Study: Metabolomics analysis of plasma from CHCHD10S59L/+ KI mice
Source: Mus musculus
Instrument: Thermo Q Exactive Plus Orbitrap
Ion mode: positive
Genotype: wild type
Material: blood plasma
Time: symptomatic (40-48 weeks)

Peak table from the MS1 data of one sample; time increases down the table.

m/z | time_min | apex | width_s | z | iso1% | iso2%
126.921 | 6.70 | 7.8e5 | 11 | - | - | -
216.064 | 6.71 | 8.1e5 | 16 | - | - | -
124.929 | 6.71 | 5.5e5 | 13 | - | - | -
282.817 | 6.72 | 6.8e5 | 12 | - | - | -
532.704 | 6.72 | 5.4e5 | 7 | - | - | -
712.655 | 6.72 | 1.7e6 | 10 | - | - | -
122.939 | 6.72 | 7.5e5 | 6 | - | - | -
188.069 | 6.73 | 6.5e5 | 14 | - | - | -
116.071 | 6.74 | 1.8e6 | 2 | - | - | -
280.819 | 6.74 | 1.1e6 | 15 | - | - | -
545.734 | 6.74 | 5.7e5 | 10 | - | - | -
59.074 | 6.74 | 5.2e5 | 1 | - | - | -
376.808 | 6.74 | 1.6e6 | 11 | - | - | -
58.066 | 6.75 | 1.8e6 | 2 | - | - | -
116.071 | 6.75 | 1.7e6 | 2 | - | - | -
230.923 | 6.75 | 8.4e5 | 5 | - | - | -
58.066 | 6.77 | 3.0e6 | 1 | - | - | -
122.911 | 6.77 | 7.5e5 | 12 | - | - | -
69.071 | 6.77 | 6.1e5 | 3 | - | - | -
76.094 | 6.79 | 5.9e5 | 2 | - | - | -
76.094 | 6.80 | 6.2e5 | 4 | - | - | -
59.074 | 6.81 | 1.7e6 | 3 | - | - | -
393.894 | 6.81 | 9.5e5 | 10 | - | - | -
76.059 | 6.81 | 1.0e6 | 2 | - | - | -
116.030 | 6.82 | 1.3e6 | 11 | - | - | -
77.074 | 6.82 | 1.1e6 | 7 | - | - | -
69.071 | 6.82 | 5.3e5 | 3 | - | - | -
78.081 | 6.82 | 6.8e5 | 13 | - | - | -
152.142 | 6.84 | 9.0e5 | 13 | - | - | -
151.164 | 6.84 | 7.6e5 | 5 | - | - | -
227.969 | 6.85 | 8.9e5 | 13 | - | - | -
309.932 | 6.85 | 7.0e5 | 12 | - | - | -
106.087 | 6.86 | 1.6e6 | 9 | - | - | -
114.893 | 6.86 | 1.3e6 | 16 | - | - | -
59.074 | 6.87 | 2.0e6 | 3 | - | - | -
151.062 | 6.87 | 5.5e5 | 7 | - | - | -
76.061 | 6.88 | 5.2e5 | 2 | - | - | -
76.094 | 6.89 | 9.4e5 | 2 | - | - | -
834.605 | 6.89 | 9.1e5 | 4 | 1 | 52 | -
77.074 | 6.91 | 1.1e6 | 2 | - | - | -
76.059 | 6.91 | 9.1e5 | 2 | - | - | -
798.544 | 6.92 | 1.9e6 | 8 | 1 | 49 | 17
59.074 | 6.93 | 2.0e6 | 2 | - | - | -
76.059 | 6.93 | 9.4e5 | 3 | - | - | -
102.056 | 6.93 | 6.3e5 | 13 | - | - | -
260.186 | 6.93 | 2.4e6 | 13 | 1 | 15 | -
209.997 | 6.93 | 1.4e6 | 6 | 1 | 6 | 11
61.041 | 6.93 | 8.8e5 | 5 | - | - | -
76.095 | 6.93 | 6.9e5 | 2 | - | - | -
848.561 | 6.93 | 6.2e5 | 3 | 1 | 52 | -
104.053 | 6.94 | 3.4e6 | 10 | 1 | 4 | -
810.604 | 6.94 | 2.6e6 | 3 | 1 | 63 | -
86.061 | 6.94 | 6.7e5 | 16 | - | - | -
76.070 | 6.95 | 2.4e6 | 3 | - | - | -
76.094 | 6.95 | 9.5e5 | 2 | - | - | -
122.097 | 6.95 | 1.6e6 | 17 | - | - | -
72.082 | 6.95 | 9.0e5 | 5 | - | - | -
59.074 | 6.96 | 1.6e6 | 2 | - | - | -
478.294 | 6.97 | 1.3e6 | 5 | 1 | 22 | -
844.530 | 6.97 | 1.1e6 | 3 | 1 | 47 | -
76.094 | 6.97 | 6.2e5 | 5 | - | - | -
106.087 | 6.98 | 2.1e6 | 94 | - | - | -
76.083 | 6.98 | 1.4e6 | 2 | - | - | -
151.125 | 6.98 | 6.0e5 | 1 | - | - | -
98.058 | 6.98 | 1.5e6 | 12 | - | - | -
76.059 | 6.98 | 7.7e5 | 2 | - | - | -
98.059 | 6.99 | 1.4e6 | 1 | - | - | -
454.294 | 7.00 | 8.4e5 | 5 | 1 | 25 | -
112.076 | 7.00 | 5.1e5 | 45 | - | - | -
820.529 | 7.01 | 1.8e6 | 5 | 1 | 53 | -
182.986 | 7.01 | 6.2e5 | 2 | - | - | -
319.151 | 7.02 | 1.2e6 | 2 | - | - | -
96.922 | 7.02 | 8.1e5 | 2 | - | - | -
90.977 | 7.02 | 6.3e5 | 3 | - | - | -
122.097 | 7.02 | 1.4e6 | 3 | - | - | -
804.555 | 7.02 | 5.5e5 | 4 | 1 | 60 | -
80.949 | 7.02 | 5.1e5 | 2 | - | - | -
61.041 | 7.03 | 8.2e5 | 1 | - | - | -
812.620 | 7.03 | 1.6e6 | 4 | 1 | 47 | 22
294.171 | 7.04 | 8.4e5 | 8 | 1 | 20 | -
146.118 | 7.05 | 9.0e5 | 7 | - | - | -
61.041 | 7.05 | 8.5e5 | 3 | - | - | -
74.097 | 7.06 | 8.2e5 | 15 | - | - | -
287.197 | 7.07 | 9.1e5 | 6 | 1 | 16 | -
242.926 | 7.11 | 6.6e5 | 22 | - | - | -
90.977 | 7.11 | 6.6e5 | 10 | - | - | -
808.586 | 7.11 | 2.5e6 | 3 | 1 | 53 | -
822.544 | 7.11 | 1.7e6 | 4 | 1 | 50 | -
806.571 | 7.11 | 8.8e5 | 4 | 1 | 52 | -
201.160 | 7.13 | 6.7e5 | 8 | 1 | 14 | -
381.253 | 7.14 | 1.9e6 | 5 | 1 | 21 | 7
343.297 | 7.14 | 9.7e5 | 5 | 1 | 25 | -
772.588 | 7.15 | 6.6e5 | 4 | 1 | 45 | -
354.094 | 7.16 | 5.7e5 | 12 | - | - | -
286.177 | 7.17 | 2.8e6 | 6 | - | - | -
61.041 | 7.17 | 8.2e5 | 7 | - | - | -
277.148 | 7.18 | 7.6e5 | 18 | - | - | -
332.111 | 7.18 | 1.8e6 | 14 | 1 | 16 | -
184.074 | 7.18 | 1.0e6 | 8 | - | - | -
86.061 | 7.18 | 6.1e5 | 2 | - | - | -
